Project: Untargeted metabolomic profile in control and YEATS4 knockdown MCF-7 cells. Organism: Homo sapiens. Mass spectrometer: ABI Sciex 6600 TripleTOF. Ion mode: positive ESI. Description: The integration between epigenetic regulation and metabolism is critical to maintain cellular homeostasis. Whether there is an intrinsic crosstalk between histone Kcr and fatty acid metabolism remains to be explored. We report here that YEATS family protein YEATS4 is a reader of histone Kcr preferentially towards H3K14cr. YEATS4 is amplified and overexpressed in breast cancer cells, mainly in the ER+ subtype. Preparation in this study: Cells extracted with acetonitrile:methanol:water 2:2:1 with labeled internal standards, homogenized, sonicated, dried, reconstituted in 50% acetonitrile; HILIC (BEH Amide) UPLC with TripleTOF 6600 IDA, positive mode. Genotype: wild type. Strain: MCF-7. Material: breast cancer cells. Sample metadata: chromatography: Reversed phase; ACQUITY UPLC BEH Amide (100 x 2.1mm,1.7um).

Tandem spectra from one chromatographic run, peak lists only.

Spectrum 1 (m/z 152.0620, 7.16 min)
(41.9486, 13.1),(42.9954, 13.1),(44.0290, 13.1),(52.9290, 13.1),(55.0500, 13.1),(67.0104, 15.3),(73.9130, 15.3),(79.8829, 15.3),(94.9931, 15.3),(106.0658, 30.7),(107.0799, 100.0),(110.0421, 15.3),(124.0763, 15.3),(127.9493, 15.3),(134.0662, 30.7),(135.0280, 15.3),(148.0749, 15.3),(150.0601, 15.3)

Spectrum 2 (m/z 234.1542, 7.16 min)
(45.0344, 8.1),(54.0380, 5.4),(55.0541, 5.4),(56.0503, 10.8),(59.0512, 5.4),(67.0564, 5.4),(72.0820, 5.4),(78.0371, 5.4),(80.0525, 5.4),(83.0526, 13.5),(84.0830, 100.0),(101.0605, 10.8),(106.0325, 5.4),(107.0770, 5.4),(111.0484, 14.6),(123.0609, 69.7),(155.0715, 13.5),(173.0900, 8.1)

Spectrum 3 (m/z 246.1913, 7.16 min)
(56.0576, 6.6),(56.9577, 6.6),(60.0838, 19.8),(66.9138, 6.6),(67.0357, 6.6),(69.0715, 13.2),(84.0830, 100.0),(86.1014, 19.8),(87.0573, 13.2),(123.0562, 19.8),(130.0899, 65.8),(136.0605, 13.2),(141.1062, 33.0),(143.1217, 13.2),(152.0759, 13.2),(187.1119, 33.0),(189.1784, 13.2),(211.1591, 13.2)

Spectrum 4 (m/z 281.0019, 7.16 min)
(60.0468, 44.4),(70.0643, 100.0),(71.0725, 29.6),(84.0817, 44.4),(99.0601, 29.6),(110.1158, 14.8),(113.0791, 14.8),(114.1051, 14.8),(117.0710, 29.6),(130.0899, 44.4),(136.0621, 44.4),(147.9535, 59.1),(150.0309, 29.6),(151.0344, 73.9),(175.1262, 29.6),(179.9479, 29.6),(193.9693, 29.6),(263.1868, 29.6)

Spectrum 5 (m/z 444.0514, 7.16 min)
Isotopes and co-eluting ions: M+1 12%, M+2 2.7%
(97.0326, 5.8),(152.0603, 100.0)

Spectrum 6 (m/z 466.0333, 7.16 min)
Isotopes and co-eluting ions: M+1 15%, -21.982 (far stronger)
(70.0655, 11.6),(84.0456, 5.8),(90.0127, 5.8),(91.8904, 5.8),(92.9185, 5.8),(97.0312, 17.4),(101.9596, 5.8),(126.0630, 11.6),(127.0590, 17.4),(131.0534, 5.8),(152.0621, 87.0),(174.0436, 100.0),(179.0516, 11.6),(198.9826, 11.6),(200.9381, 55.7),(217.0009, 23.2),(296.9668, 23.2),(314.9767, 17.4)

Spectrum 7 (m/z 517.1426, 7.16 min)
(72.0832, 3.8),(129.1060, 3.8),(136.0654, 83.0),(139.0570, 3.8),(170.0619, 31.2),(290.0831, 3.8),(314.1890, 3.8),(348.0836, 100.0),(348.6817, 3.8)

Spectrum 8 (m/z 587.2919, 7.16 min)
(136.0654, 25.3),(144.8401, 16.9),(156.0864, 8.4),(163.8877, 8.4),(169.1102, 8.4),(170.0692, 8.4),(170.9666, 8.4),(180.0874, 16.9),(316.1625, 100.0),(348.0993, 33.7),(407.8226, 16.9),(412.2392, 16.9),(431.3219, 16.9),(440.2316, 16.9),(445.2083, 16.9),(456.4697, 16.9),(458.0986, 16.9),(587.2872, 42.0)

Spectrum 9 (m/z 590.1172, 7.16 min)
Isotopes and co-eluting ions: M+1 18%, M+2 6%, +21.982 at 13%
(152.0603, 100.0),(444.0466, 50.7),(461.0904, 4.7),(572.1285, 5.6)

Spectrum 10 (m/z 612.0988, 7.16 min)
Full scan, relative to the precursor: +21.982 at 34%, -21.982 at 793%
(152.0621, 34.9),(174.0491, 34.9),(215.1087, 17.5),(223.0923, 17.5),(296.9668, 34.9),(305.0175, 17.5),(314.9742, 48.9),(355.0851, 26.2),(356.0869, 26.2),(357.0635, 34.9),(363.9827, 17.5),(421.0919, 17.5),(444.0525, 69.9),(466.0315, 100.0),(475.1133, 17.5),(510.2829, 17.5),(572.1385, 17.5),(590.1550, 34.9)

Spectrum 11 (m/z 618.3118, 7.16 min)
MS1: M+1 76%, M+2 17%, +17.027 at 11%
(70.0678, 5.2),(72.0808, 5.2),(135.9867, 5.2),(145.0380, 5.2),(153.1367, 5.2),(172.0304, 5.2),(177.1405, 5.2),(189.7859, 5.2),(210.0843, 5.2),(223.0902, 5.2),(228.9915, 5.2),(237.7613, 5.2),(246.0563, 5.2),(254.9039, 5.2),(296.9716, 10.4),(466.0315, 10.4),(612.2422, 10.4),(618.3078, 100.0)

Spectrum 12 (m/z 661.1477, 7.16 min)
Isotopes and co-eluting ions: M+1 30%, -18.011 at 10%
(63.9346, 4.8),(123.0593, 100.0),(136.0670, 14.3),(143.0561, 4.8),(150.1049, 4.8),(169.0791, 4.8),(171.0328, 4.8),(181.2208, 4.8),(191.0717, 4.8),(247.1067, 28.2),(308.2635, 9.5),(348.0836, 30.6),(415.0575, 19.0),(425.0550, 9.5),(428.0504, 14.3),(539.0884, 9.5),(618.3043, 19.0),(661.1379, 9.5)

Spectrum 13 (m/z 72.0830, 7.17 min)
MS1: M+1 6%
(42.0360, 100.0),(44.0487, 17.4),(47.0184, 14.9),(47.7750, 17.4),(47.9793, 14.9),(48.9242, 14.9),(50.9120, 14.9),(54.9541, 14.9),(56.0524, 17.4),(57.0575, 34.9),(58.6190, 14.9),(59.1021, 17.4),(59.6272, 14.9),(59.7358, 14.9),(60.3642, 14.9),(60.5565, 14.9),(66.6887, 17.4),(72.0856, 52.3)

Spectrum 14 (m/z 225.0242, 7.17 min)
(43.0157, 4.0),(44.0505, 4.0),(56.0524, 6.0),(70.0656, 11.9),(72.0832, 4.0),(77.0373, 4.0),(79.0511, 4.0),(80.0815, 4.0),(82.0682, 4.0),(82.9989, 4.0),(88.0239, 19.3),(89.0302, 4.0),(90.0195, 100.0),(96.0826, 37.3),(98.9888, 8.0),(101.0111, 4.0),(135.0331, 6.0),(136.0278, 19.4)

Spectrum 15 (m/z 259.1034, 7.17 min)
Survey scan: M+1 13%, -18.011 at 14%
(58.9811, 8.8),(60.0850, 8.8),(61.0837, 17.6),(70.0667, 17.6),(71.0738, 8.8),(84.0457, 26.4),(86.0989, 17.6),(87.1086, 17.6),(98.9874, 17.6),(104.1109, 44.0),(105.1142, 100.0),(125.0002, 50.5),(126.0126, 17.6),(130.0516, 26.4),(166.0667, 17.6),(167.0715, 17.6),(184.9481, 17.6),(185.0761, 26.4)

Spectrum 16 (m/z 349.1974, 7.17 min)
(84.0470, 3.7),(97.0299, 8.5),(98.0334, 5.6),(136.0655, 94.8),(137.0690, 100.0),(142.0411, 5.7),(147.0848, 5.4),(170.0346, 3.7),(171.0807, 3.7),(227.1219, 5.4),(262.1644, 10.4),(349.1992, 4.6)

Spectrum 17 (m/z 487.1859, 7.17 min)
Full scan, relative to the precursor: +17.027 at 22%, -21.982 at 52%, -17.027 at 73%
(70.0691, 13.9),(73.9312, 13.9),(97.0313, 27.7),(120.9344, 13.9),(123.0610, 13.9),(124.0937, 13.9),(136.0672, 55.4),(137.0723, 100.0),(171.0752, 27.7),(179.0556, 41.6),(243.1026, 27.7),(255.1600, 27.7),(262.1621, 27.7),(267.0681, 27.7),(326.1993, 27.7),(358.1322, 27.7),(386.0497, 27.7),(416.2412, 41.6)

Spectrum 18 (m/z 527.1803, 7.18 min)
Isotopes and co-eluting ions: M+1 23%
(70.0691, 1.4),(74.0618, 1.4),(76.9485, 1.4),(85.0303, 2.7),(97.0354, 1.4),(98.8980, 1.4),(123.0595, 1.4),(142.9504, 1.4),(145.0551, 2.7),(163.0685, 4.1),(230.1202, 2.7),(305.0105, 6.8),(325.1291, 2.7),(347.1093, 2.7),(360.1403, 2.7),(458.4300, 2.7),(525.5422, 2.7),(527.1769, 100.0)

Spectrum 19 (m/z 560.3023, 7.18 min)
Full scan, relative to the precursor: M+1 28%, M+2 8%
(70.0703, 1.5),(136.0672, 1.5),(158.0999, 0.8),(168.0611, 0.8),(175.1263, 0.8),(179.1496, 0.8),(182.2232, 0.8),(185.1201, 1.5),(242.1219, 1.5),(348.0761, 1.5),(396.9779, 1.5),(399.2184, 2.3),(416.8952, 1.5),(527.1963, 4.2),(530.2824, 1.5),(542.1147, 1.5),(543.2737, 1.5),(560.3011, 100.0)

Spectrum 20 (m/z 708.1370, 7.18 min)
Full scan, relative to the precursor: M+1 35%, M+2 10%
(70.0656, 9.4),(136.0753, 18.9),(165.1587, 9.4),(171.0789, 9.4),(198.0285, 9.4),(217.1336, 9.4),(232.0879, 37.7),(348.0840, 28.3),(428.0479, 93.9),(444.1063, 18.9),(472.0188, 18.9),(524.0773, 98.4),(542.1017, 37.7),(560.3110, 100.0),(583.4999, 18.9),(586.0421, 18.9),(595.4216, 18.9),(636.9968, 18.9)

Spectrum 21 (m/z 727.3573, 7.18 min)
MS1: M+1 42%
(86.0950, 5.4),(147.9707, 2.7),(174.0438, 2.7),(185.0551, 2.7),(209.1079, 2.7),(217.1150, 2.7),(223.0820, 5.4),(223.8068, 2.7),(229.2321, 2.7),(232.0986, 5.4),(233.0545, 2.7),(302.1334, 5.4),(337.1509, 5.4),(426.2210, 19.0),(428.0712, 5.4),(431.1998, 8.1),(524.0676, 8.1),(727.3508, 100.0)

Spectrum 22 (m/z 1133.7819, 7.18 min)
(226.1255, 13.5),(272.1679, 80.4),(273.1727, 10.8),(470.2434, 39.1),(471.2375, 13.5),(488.2469, 35.7),(497.2877, 92.4),(498.2848, 13.5),(568.3335, 75.0),(569.3357, 24.0),(699.3841, 26.1),(700.3768, 10.8),(928.5076, 10.8),(1131.2037, 17.9),(1131.3503, 100.0),(1131.4827, 64.4),(1131.6387, 28.7),(1131.7664, 13.5)

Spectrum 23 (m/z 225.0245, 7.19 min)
(42.0360, 3.4),(47.0030, 3.4),(53.9596, 3.4),(55.0396, 3.4),(70.0667, 21.6),(82.9989, 16.9),(88.0278, 20.3),(89.0341, 6.8),(90.0208, 100.0),(94.0736, 10.1),(96.0867, 88.2),(98.9944, 6.8),(111.0040, 6.8),(113.1106, 6.8),(123.0968, 6.8),(134.0338, 6.8),(136.0311, 26.8),(139.1251, 6.8)

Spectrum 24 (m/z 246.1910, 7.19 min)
(60.0817, 32.9),(64.9602, 11.0),(67.0565, 11.0),(72.0844, 11.0),(75.0568, 11.0),(80.0538, 32.9),(81.0364, 11.0),(84.0818, 100.0),(85.0627, 21.9),(86.1002, 43.9),(87.0836, 11.0),(90.0274, 11.0),(102.1016, 21.9),(130.0916, 80.4),(136.0720, 21.9),(141.1080, 43.9),(143.0361, 21.9),(187.1198, 21.9)

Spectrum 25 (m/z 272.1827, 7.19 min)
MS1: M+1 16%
(60.0577, 10.2),(70.0667, 100.0),(72.0820, 13.7),(75.0252, 6.8),(84.0830, 6.8),(95.0699, 6.8),(98.0639, 6.8),(112.0950, 13.7),(115.0921, 6.8),(116.0697, 22.5),(153.0777, 6.8),(157.1136, 6.8),(158.0999, 10.2),(169.0043, 6.8),(175.1281, 21.3),(179.0480, 6.8),(185.1124, 6.8),(255.1487, 10.2)

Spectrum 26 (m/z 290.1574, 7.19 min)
(60.0588, 11.5),(70.0667, 69.8),(72.0844, 100.0),(74.0461, 7.7),(84.0483, 7.7),(111.0573, 7.7),(112.0935, 15.4),(116.0803, 7.7),(124.0764, 7.7),(128.0766, 7.7),(130.0611, 7.7),(161.0593, 7.7),(170.0602, 15.4),(175.1244, 15.4),(186.0428, 7.7),(187.0544, 7.7),(240.0249, 7.7),(273.1378, 11.5)

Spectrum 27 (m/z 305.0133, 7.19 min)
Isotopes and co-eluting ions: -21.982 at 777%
(41.9823, 6.4),(45.0467, 6.4),(60.0545, 6.4),(70.0679, 12.7),(72.0832, 19.1),(77.9851, 6.4),(84.0444, 31.9),(88.0436, 12.7),(102.0576, 12.7),(110.0702, 12.7),(112.0861, 12.7),(124.9483, 12.7),(130.0547, 12.7),(142.9537, 100.0),(150.0551, 25.5),(214.1021, 12.7),(270.0944, 25.5),(305.0128, 12.7)

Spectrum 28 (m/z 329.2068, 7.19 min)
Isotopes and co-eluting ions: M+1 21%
(70.0655, 82.0),(98.9860, 94.6),(112.0890, 14.6),(114.1097, 14.6),(116.0772, 14.6),(127.0908, 36.4),(141.0713, 14.6),(155.0873, 21.8),(158.1016, 14.6),(175.1226, 100.0),(206.0383, 14.6),(215.1294, 14.6),(255.1510, 14.6),(272.1840, 14.6),(275.1086, 14.6),(284.0733, 14.6),(312.1797, 29.1),(329.2064, 57.9)

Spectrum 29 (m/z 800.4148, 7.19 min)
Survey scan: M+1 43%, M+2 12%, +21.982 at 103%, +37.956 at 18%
(70.0667, 13.7),(75.0459, 6.8),(86.9224, 6.8),(127.0829, 6.8),(136.0507, 6.8),(146.8871, 6.8),(197.1079, 6.8),(237.0642, 6.8),(247.1202, 6.8),(250.2450, 6.8),(316.1577, 20.5),(387.1992, 20.5),(414.2136, 13.7),(485.2578, 53.2),(750.6007, 13.7),(782.4070, 13.7),(783.2996, 13.7),(800.4233, 100.0)

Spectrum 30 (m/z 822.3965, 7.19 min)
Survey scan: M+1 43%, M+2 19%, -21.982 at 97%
(40.0429, 3.3),(100.8671, 3.3),(113.9836, 3.3),(120.1536, 3.3),(125.0238, 3.3),(169.1962, 3.3),(183.9421, 3.3),(200.1820, 3.3),(205.9616, 3.3),(224.1411, 3.3),(263.1528, 3.3),(298.9635, 3.3),(313.0991, 3.3),(316.1628, 6.6),(356.3683, 3.3),(800.1808, 6.6),(800.4194, 9.9),(822.4007, 100.0)

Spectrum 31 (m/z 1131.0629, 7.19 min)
(226.1233, 13.6),(272.1701, 80.0),(273.1750, 13.6),(371.1743, 14.8),(389.1900, 13.6),(470.2281, 55.4),(471.2495, 20.3),(488.2498, 42.6),(489.2627, 14.8),(497.2906, 100.0),(498.2940, 34.9),(568.3367, 97.2),(569.3288, 27.6),(699.3727, 20.5),(700.3802, 13.6),(822.3926, 10.8),(927.5055, 10.8),(1131.0616, 37.7)

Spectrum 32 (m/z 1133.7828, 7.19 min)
(226.1212, 13.3),(272.1701, 100.0),(273.1796, 13.9),(297.1680, 13.3),(371.1716, 16.0),(389.1817, 13.3),(470.2372, 59.0),(488.2592, 48.6),(497.2938, 71.2),(498.2940, 15.5),(568.3333, 89.7),(569.3355, 25.0),(699.3839, 30.5),(1131.2129, 64.9),(1131.3405, 62.4),(1131.4918, 66.2),(1131.6335, 71.7),(1131.7754, 40.5)

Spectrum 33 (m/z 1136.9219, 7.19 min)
(70.0667, 14.7),(272.1747, 99.8),(470.2494, 36.8),(488.2592, 63.0),(497.3000, 29.4),(568.3266, 41.5),(569.3589, 22.1),(699.3727, 22.1),(1131.2034, 29.4),(1131.3547, 36.8),(1131.4871, 22.1),(1131.6525, 22.1),(1134.0554, 22.1),(1134.2021, 100.0),(1134.3536, 72.0),(1134.5004, 59.2),(1134.6234, 29.4),(1134.7797, 22.1)

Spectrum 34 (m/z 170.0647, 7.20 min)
(44.0515, 4.2),(70.0680, 7.4),(72.0833, 100.0),(83.0618, 5.5),(96.0716, 3.7),(124.0923, 8.3)

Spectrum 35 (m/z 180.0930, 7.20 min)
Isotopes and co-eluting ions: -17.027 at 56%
(45.0335, 8.4),(56.9663, 5.6),(69.0377, 5.6),(70.0668, 41.7),(72.0821, 100.0),(83.0643, 5.6),(90.0196, 5.6),(96.0703, 8.4),(109.0759, 5.6),(124.0876, 23.2),(134.0991, 5.6)

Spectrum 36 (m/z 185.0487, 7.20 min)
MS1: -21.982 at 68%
(45.0335, 31.1),(46.0397, 10.4),(56.0483, 10.4),(58.9876, 10.4),(60.0807, 20.7),(61.0739, 10.4),(69.0529, 10.4),(70.0339, 10.4),(71.0750, 10.4),(72.0797, 41.5),(84.0007, 10.4),(87.1008, 100.0),(95.0522, 10.4),(98.9875, 41.5),(100.9886, 20.7),(102.9727, 31.1),(125.0067, 68.9),(126.0080, 59.8)

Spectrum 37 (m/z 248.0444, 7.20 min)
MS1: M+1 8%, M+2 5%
(70.0668, 6.6),(72.0809, 100.0),(136.0657, 5.4),(137.0675, 9.9)

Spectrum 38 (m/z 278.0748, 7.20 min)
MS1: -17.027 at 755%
(61.0299, 4.9),(69.0354, 3.5),(80.9758, 5.4),(85.0304, 35.1),(97.0300, 16.7),(98.9875, 100.0),(109.0319, 7.5),(116.0153, 6.4),(127.0434, 16.5),(145.0536, 5.2)

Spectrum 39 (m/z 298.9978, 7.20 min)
(51.0606, 5.9),(57.0226, 5.9),(80.9783, 5.9),(85.0304, 23.6),(97.0231, 5.9),(98.9847, 100.0),(116.0123, 11.8),(124.0093, 11.8),(127.0387, 5.9),(136.0706, 11.8),(136.9359, 44.5),(149.8264, 5.9),(166.0813, 5.9),(178.0773, 5.9),(186.0833, 5.9),(196.9602, 11.8),(207.0141, 11.8),(226.1003, 5.9)

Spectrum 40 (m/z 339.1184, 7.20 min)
(70.0692, 4.7),(72.0809, 80.9),(84.0806, 4.7),(85.0434, 4.7),(109.0818, 7.0),(131.0553, 7.0),(135.0593, 7.0),(153.0709, 7.0),(155.0875, 62.8),(156.0938, 9.3),(170.0622, 78.2),(181.0661, 100.0),(182.0735, 15.3),(239.0986, 9.3),(247.0498, 9.3),(256.1017, 28.1),(257.1081, 9.3),(322.0805, 7.0)

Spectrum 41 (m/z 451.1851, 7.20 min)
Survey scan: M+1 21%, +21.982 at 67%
(84.0497, 15.7),(87.0575, 15.7),(126.0601, 100.0),(133.0595, 15.7),(136.0640, 31.3),(138.0631, 15.7),(143.0531, 15.7),(144.0685, 15.7),(154.0863, 15.7),(155.0893, 23.5),(156.0955, 15.7),(168.0613, 15.7),(170.0622, 15.7),(181.0698, 39.2),(204.0884, 43.8),(212.0755, 15.7),(231.0702, 54.7),(248.0957, 70.5)

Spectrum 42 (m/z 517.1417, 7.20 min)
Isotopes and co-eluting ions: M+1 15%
(72.0845, 5.0),(136.0640, 100.0),(170.0641, 22.2),(348.0817, 96.2)

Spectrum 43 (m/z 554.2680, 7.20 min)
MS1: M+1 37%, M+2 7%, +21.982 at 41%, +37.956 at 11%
(74.9949, 5.9),(112.0535, 11.9),(116.0698, 11.9),(136.0657, 29.7),(170.0622, 11.9),(213.1246, 82.6),(231.0445, 11.9),(245.0834, 11.9),(309.2322, 11.9),(310.1844, 100.0),(324.1343, 17.8),(342.1578, 11.9),(348.0843, 56.4),(385.0512, 11.9),(400.6802, 11.9),(433.2220, 11.9),(439.1952, 23.8),(536.2707, 11.9)

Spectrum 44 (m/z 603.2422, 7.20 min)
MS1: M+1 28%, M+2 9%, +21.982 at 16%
(130.0565, 5.4),(147.0850, 13.4),(228.1145, 5.4),(231.1043, 5.4),(259.1062, 13.4),(273.1149, 8.1),(278.9099, 5.4),(291.1330, 10.7),(309.1383, 8.1),(310.1769, 8.1),(327.1293, 100.0),(345.1460, 8.1),(357.2422, 5.4),(359.2025, 5.4),(375.1738, 10.7),(456.1705, 8.1),(585.2332, 10.7),(603.2391, 72.9)

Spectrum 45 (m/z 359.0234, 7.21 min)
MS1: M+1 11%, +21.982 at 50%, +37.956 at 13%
(43.9629, 33.3),(47.9452, 33.3),(52.0402, 33.3),(60.0512, 33.3),(70.0702, 66.7),(84.0482, 33.3),(98.9860, 33.3),(123.0516, 33.3),(129.1012, 66.7),(136.9324, 100.0),(143.0814, 33.3),(166.8589, 33.3),(169.9227, 33.3),(185.1009, 66.7),(196.9618, 100.0),(208.9655, 66.7),(244.1774, 100.0),(261.0800, 66.7)

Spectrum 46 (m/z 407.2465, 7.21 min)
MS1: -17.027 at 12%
(50.9651, 8.6),(70.0655, 34.2),(83.9722, 8.6),(98.0625, 25.7),(98.9860, 8.6),(102.0505, 8.6),(116.0712, 17.1),(123.0625, 8.6),(126.0646, 25.7),(129.1028, 8.6),(130.0579, 17.1),(141.1063, 8.6),(143.0831, 8.6),(147.0830, 17.1),(155.8916, 8.6),(195.1220, 17.1),(213.1346, 100.0),(310.1863, 53.8)

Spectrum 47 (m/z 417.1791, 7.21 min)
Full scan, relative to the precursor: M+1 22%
(70.0679, 100.0),(72.0832, 15.1),(77.8920, 7.6),(98.0611, 7.6),(100.9730, 7.6),(102.0576, 15.1),(112.0712, 7.6),(116.0757, 7.6),(123.0454, 7.6),(127.0892, 30.2),(155.0855, 62.9),(159.0768, 15.1),(170.0565, 15.1),(187.0832, 15.1),(196.9539, 15.1),(245.0896, 15.1),(284.1443, 22.7),(310.1913, 15.1)

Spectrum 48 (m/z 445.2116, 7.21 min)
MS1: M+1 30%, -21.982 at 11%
(70.0679, 100.0),(72.0832, 20.0),(88.1122, 20.0),(93.8924, 20.0),(112.0563, 80.0),(130.0627, 20.0),(133.0901, 20.0),(141.1030, 60.0),(153.0568, 40.0),(184.0851, 40.0),(199.1136, 40.0),(219.1073, 40.0),(223.0924, 40.0),(224.0906, 40.0),(276.1632, 40.0),(297.1970, 40.0),(298.1548, 40.0),(445.2144, 40.0)

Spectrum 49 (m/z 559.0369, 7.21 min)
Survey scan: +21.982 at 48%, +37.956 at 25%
(73.8998, 5.9),(88.0634, 5.9),(100.0149, 5.9),(106.9724, 5.9),(112.0503, 5.9),(136.0704, 5.9),(136.9505, 5.9),(147.8937, 5.9),(170.0656, 5.9),(184.9938, 5.9),(188.0244, 5.9),(223.0840, 11.9),(245.9418, 11.9),(298.9999, 100.0),(348.0838, 11.9),(396.9777, 79.9),(461.0453, 11.9),(559.0307, 11.9)

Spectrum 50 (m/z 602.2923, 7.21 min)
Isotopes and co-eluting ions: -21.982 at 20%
(70.0655, 50.0),(72.0808, 50.0),(112.0563, 50.0),(139.0770, 25.0),(151.9530, 25.0),(165.0900, 25.0),(173.1049, 25.0),(287.1799, 50.0),(298.9804, 50.0),(324.0705, 50.0),(325.0580, 50.0),(374.1775, 100.0),(396.9665, 50.0),(407.2440, 50.0),(408.2514, 75.0),(416.1263, 50.0),(455.2427, 50.0),(512.3138, 50.0)

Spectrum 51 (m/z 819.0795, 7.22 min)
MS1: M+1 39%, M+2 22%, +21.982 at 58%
(67.0139, 6.1),(113.9806, 6.1),(139.9734, 6.1),(150.0637, 6.1),(180.0008, 6.1),(193.1463, 6.1),(201.9355, 6.1),(204.0921, 6.1),(230.0029, 6.1),(250.9858, 6.1),(261.9686, 6.1),(282.1059, 6.1),(286.8347, 6.1),(299.0169, 6.1),(374.1639, 12.2),(559.0307, 100.0),(688.9088, 12.2),(816.8682, 12.2)

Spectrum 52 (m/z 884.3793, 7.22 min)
(86.1002, 100.0),(180.0668, 50.0),(185.8607, 50.0),(186.8718, 50.0),(188.7786, 50.0),(197.2006, 50.0),(226.1232, 50.0),(264.8128, 100.0),(272.1770, 100.0),(297.1534, 50.0),(339.4124, 50.0),(348.0759, 50.0),(358.7599, 50.0),(371.1769, 50.0),(387.4618, 100.0),(585.3275, 100.0),(791.9014, 100.0),(884.3916, 100.0)

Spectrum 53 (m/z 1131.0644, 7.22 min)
(104.0578, 7.2),(226.1253, 7.2),(272.1700, 51.5),(371.1715, 12.0),(470.2371, 35.5),(471.2463, 14.8),(488.2621, 36.3),(489.2502, 12.0),(497.2843, 39.6),(498.2876, 12.0),(568.3331, 100.0),(569.3454, 11.9),(699.3874, 9.6),(884.5087, 12.0),(884.6633, 21.8),(884.8138, 9.6),(884.9476, 9.6),(1131.0613, 51.3)

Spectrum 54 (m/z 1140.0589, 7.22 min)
(198.9292, 20.0),(231.7582, 20.0),(255.2295, 40.0),(272.1631, 80.0),(470.2462, 60.0),(488.2621, 40.0),(497.2999, 60.0),(498.2939, 40.0),(568.3264, 100.0),(569.3454, 40.0),(699.3614, 40.0),(779.9675, 40.0),(1126.9484, 40.0),(1128.9071, 40.0),(1131.0613, 40.0),(1131.2268, 40.0),(1131.3591, 60.0),(1131.4962, 60.0)

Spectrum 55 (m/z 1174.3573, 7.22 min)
(227.1239, 12.9),(488.2528, 38.8),(497.2811, 25.9),(568.3365, 25.9),(938.6754, 25.9),(1011.0557, 25.9),(1134.8835, 25.9),(1137.1998, 25.9),(1137.3514, 25.9),(1137.4747, 64.6),(1137.6265, 100.0),(1137.7924, 38.8),(1139.9170, 25.9),(1140.0452, 38.8),(1140.1923, 25.9),(1140.3536, 25.9),(1140.4723, 25.9),(1174.3461, 25.9)

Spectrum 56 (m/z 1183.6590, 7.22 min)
(112.0488, 50.0),(165.1442, 50.0),(230.2395, 50.0),(242.1655, 25.0),(272.1631, 25.0),(302.0501, 25.0),(325.0807, 25.0),(338.0493, 25.0),(346.0599, 25.0),(348.0943, 50.0),(1136.9344, 50.0),(1137.1903, 75.0),(1137.3325, 100.0),(1137.4843, 75.0),(1137.6169, 75.0),(1137.7687, 75.0),(1140.3346, 50.0),(1174.6398, 50.0)

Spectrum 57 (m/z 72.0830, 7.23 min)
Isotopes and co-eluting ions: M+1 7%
(40.0029, 42.8),(40.9920, 42.8),(42.0378, 100.0),(42.2815, 50.0),(43.6884, 50.0),(43.9787, 42.8),(47.6866, 50.0),(47.9607, 42.8),(48.9370, 42.8),(51.8953, 42.8),(52.9945, 50.0),(54.0019, 42.8),(56.0534, 100.0),(56.2356, 50.0),(61.6495, 50.0),(65.4640, 50.0),(68.2818, 50.0),(69.9397, 50.0)

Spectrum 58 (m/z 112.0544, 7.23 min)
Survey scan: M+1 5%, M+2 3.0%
(40.0189, 4.2),(41.9231, 4.2),(42.0351, 12.5),(43.0314, 8.3),(44.0123, 3.6),(47.9588, 4.2),(52.0230, 8.3),(56.0261, 4.2),(67.0300, 32.7),(68.0173, 20.8),(69.0470, 8.3),(70.0431, 8.3),(71.0240, 8.3),(75.9201, 4.2),(82.0478, 8.3),(83.0347, 4.2),(94.0463, 8.3),(95.0260, 100.0)

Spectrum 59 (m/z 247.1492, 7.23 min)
(44.0524, 3.5),(56.0503, 3.5),(70.0655, 18.7),(84.0443, 5.8),(116.0741, 6.9),(136.0654, 100.0),(148.0647, 11.3),(149.0788, 4.7),(202.0913, 3.5),(219.1073, 3.5)

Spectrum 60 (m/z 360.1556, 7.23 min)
(70.0678, 100.0),(81.0350, 5.9),(85.0329, 5.9),(88.0410, 5.9),(109.0272, 5.9),(134.0402, 8.8),(148.0630, 5.9),(185.0970, 25.1),(213.0935, 8.8),(341.9778, 5.9)

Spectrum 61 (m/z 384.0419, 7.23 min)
(46.0654, 4.4),(59.0707, 8.7),(60.0457, 4.4),(63.9413, 4.4),(64.9964, 4.4),(70.0714, 4.4),(72.0820, 4.4),(97.0340, 13.1),(106.0282, 8.7),(112.0533, 100.0),(123.0562, 13.1),(136.0687, 17.4),(172.0212, 17.4),(216.0889, 8.7),(234.1089, 8.7),(268.0517, 8.7),(270.0042, 23.5),(283.0129, 8.7)

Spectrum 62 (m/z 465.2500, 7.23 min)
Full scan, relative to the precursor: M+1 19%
(112.0518, 22.4),(118.0982, 7.5),(126.0614, 7.5),(129.1092, 7.5),(136.0556, 7.5),(138.0562, 7.5),(156.0759, 7.5),(170.0637, 7.5),(175.1206, 7.5),(186.0772, 22.4),(186.1827, 7.5),(203.1135, 14.9),(224.1031, 7.5),(227.1196, 7.5),(235.0776, 7.5),(244.1619, 7.5),(262.1596, 57.2),(465.2553, 100.0)

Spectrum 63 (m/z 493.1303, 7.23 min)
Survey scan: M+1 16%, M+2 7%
(72.0820, 15.9),(112.0548, 19.5),(170.0637, 100.0),(186.0811, 4.1),(324.0755, 4.1)

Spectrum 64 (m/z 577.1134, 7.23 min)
(56.0555, 7.0),(58.0426, 7.0),(72.0808, 100.0),(107.9616, 7.0),(112.0607, 7.0),(170.0601, 35.1),(180.9523, 7.0),(183.1614, 7.0),(190.8600, 7.0),(213.1365, 7.0),(230.0284, 14.0),(237.7766, 7.0),(250.1026, 21.0),(328.0037, 14.0),(402.2169, 14.0),(408.0497, 21.0),(415.2379, 14.0),(559.2565, 14.0)

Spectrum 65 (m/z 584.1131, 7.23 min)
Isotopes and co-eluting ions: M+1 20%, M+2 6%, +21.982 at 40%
(97.0326, 3.7),(112.0533, 100.0),(177.0321, 3.7),(324.0730, 35.9),(363.0931, 3.7),(405.0234, 3.7)

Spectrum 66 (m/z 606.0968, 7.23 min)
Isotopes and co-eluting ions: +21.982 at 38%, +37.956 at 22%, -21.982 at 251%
(112.0533, 11.7),(235.0129, 5.8),(265.8749, 5.8),(305.0151, 5.8),(324.0704, 14.6),(346.0520, 100.0),(364.0551, 5.8),(444.0319, 5.8),(532.1379, 5.8),(588.1050, 8.8)

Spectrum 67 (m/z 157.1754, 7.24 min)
(41.0388, 4.7),(54.9896, 4.7),(56.0535, 7.0),(57.0544, 9.3),(58.0651, 17.8),(67.0369, 4.7),(69.0575, 4.7),(81.0478, 4.7),(82.0504, 11.7),(83.0617, 29.4),(84.0689, 42.7),(93.0446, 7.0),(94.0519, 54.9),(95.0645, 4.7),(96.0647, 11.7),(110.0732, 9.3),(111.0781, 100.0)

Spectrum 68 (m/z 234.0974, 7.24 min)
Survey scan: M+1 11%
(56.0504, 7.7),(80.0514, 7.1),(83.0374, 4.3),(84.0457, 9.6),(106.0327, 3.5),(123.0595, 100.0)

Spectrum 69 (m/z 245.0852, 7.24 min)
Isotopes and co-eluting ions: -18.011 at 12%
(56.0514, 8.3),(70.0656, 6.2),(71.0714, 4.2),(78.0323, 4.2),(80.0526, 10.4),(83.0400, 4.2),(84.0470, 10.4),(102.9684, 4.2),(112.0594, 4.2),(114.0437, 4.2),(123.0580, 100.0),(142.0395, 10.4),(155.0752, 4.2)

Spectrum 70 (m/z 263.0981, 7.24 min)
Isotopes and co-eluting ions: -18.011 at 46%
(56.0546, 5.2),(70.0338, 5.2),(74.0280, 7.8),(84.0470, 100.0),(85.0848, 5.2),(87.1021, 7.8),(88.0424, 20.5),(102.0577, 37.4),(116.0349, 10.4),(130.0516, 10.4),(134.0453, 31.8),(136.0443, 10.4),(148.0631, 5.2),(164.0391, 5.2),(181.0659, 7.8),(182.0506, 5.2),(184.9730, 5.2)

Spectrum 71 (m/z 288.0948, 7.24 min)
(43.0204, 20.0),(61.0519, 20.0),(68.0580, 20.0),(70.0832, 40.0),(81.0731, 20.0),(83.0630, 40.0),(84.0483, 40.0),(88.0411, 20.0),(93.0230, 20.0),(95.0686, 20.0),(106.0891, 40.0),(110.0747, 100.0),(116.0380, 40.0),(119.0855, 40.0),(151.0536, 40.0),(156.0831, 40.0),(185.0494, 40.0),(201.1058, 40.0)

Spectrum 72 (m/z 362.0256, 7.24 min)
(49.9608, 33.3),(50.9341, 33.3),(54.9062, 33.3),(55.0636, 33.3),(70.0668, 66.7),(73.0398, 33.3),(110.0718, 33.3),(112.1099, 33.3),(116.0364, 33.3),(118.9214, 33.3),(136.9407, 66.7),(145.0061, 66.7),(147.0883, 66.7),(175.1264, 66.7),(195.0770, 66.7),(229.9754, 66.7),(247.9827, 100.0),(255.1309, 66.7)

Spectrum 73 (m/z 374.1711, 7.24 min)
(70.0668, 100.0),(84.0496, 6.6),(102.0591, 4.4),(113.0733, 4.4),(130.0516, 8.8),(199.1118, 40.4),(227.1178, 11.0),(241.0888, 8.8),(259.1016, 19.8),(277.1218, 4.4)

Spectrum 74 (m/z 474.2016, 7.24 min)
(70.0656, 100.0),(121.8791, 25.0),(130.0468, 25.0),(136.0672, 25.0),(141.1115, 25.0),(155.0874, 50.0),(161.0915, 25.0),(187.0757, 50.0),(209.0978, 50.0),(212.1204, 50.0),(244.1425, 50.0),(354.0721, 50.0),(359.1330, 50.0),(427.9871, 50.0),(444.9065, 50.0),(451.0220, 50.0),(456.2002, 50.0),(474.2077, 75.0)
